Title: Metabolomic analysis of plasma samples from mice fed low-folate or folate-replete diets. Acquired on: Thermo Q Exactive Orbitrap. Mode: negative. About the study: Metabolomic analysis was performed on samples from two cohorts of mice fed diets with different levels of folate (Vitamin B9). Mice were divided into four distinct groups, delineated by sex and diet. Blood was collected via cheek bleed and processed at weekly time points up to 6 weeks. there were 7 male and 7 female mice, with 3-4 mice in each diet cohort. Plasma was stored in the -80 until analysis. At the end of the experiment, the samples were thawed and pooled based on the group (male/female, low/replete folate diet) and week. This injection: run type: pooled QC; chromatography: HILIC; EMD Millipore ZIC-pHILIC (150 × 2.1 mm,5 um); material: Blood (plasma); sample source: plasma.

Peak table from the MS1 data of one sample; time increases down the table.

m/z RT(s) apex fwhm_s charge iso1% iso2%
255.882 506 5.8e4 13 - - -
182.811 506 5.6e4 11 - - -
140.920 506 5.2e4 7 - - -
304.709 506 5.2e4 11 - - -
368.126 506 4.8e4 10 - - -
179.019 506 4.5e4 10 - - -
307.708 506 4.4e4 12 - - -
368.063 506 2.6e4 6 - - -
302.710 506 2.3e4 11 - - -
259.732 508 9.6e4 6 - - -
408.840 508 8.1e4 12 - - -
217.780 508 6.5e4 7 - - -
261.730 508 4.3e4 5 - - -
346.081 508 4.3e4 7 - - -
305.709 508 4.1e4 11 - - -
312.852 508 3.8e4 12 - - -
284.984 508 3.4e4 7 - - -
309.706 508 2.6e4 7 - - -
290.007 508 2.5e4 8 - - -
292.005 508 2.5e4 6 - - -
392.827 508 1.7e4 7 - - -
220.777 509 1.2e5 8 - - -
410.837 509 8.4e4 12 1 20 -
114.031 509 5.2e4 17 - - -
314.850 509 3.8e4 10 - - -
123.045 509 1.6e4 25 - - -
257.820 510 9.4e4 6 - - -
214.996 510 8.5e4 7 - - -
255.823 510 8.4e4 6 - - -
264.758 510 6.4e4 10 - - -
260.759 510 4.8e4 11 - - -
261.759 510 4.4e4 10 - - -
263.758 510 3.9e4 7 - - -
180.927 510 3.8e4 7 - - -
259.761 510 3.2e4 7 - - -
266.755 510 2.7e4 8 - - -
258.760 510 2.6e4 7 - - -
316.880 511 8.9e4 14 1 28 49
226.010 511 5.8e4 9 - - -
253.884 511 5.6e4 13 - - -
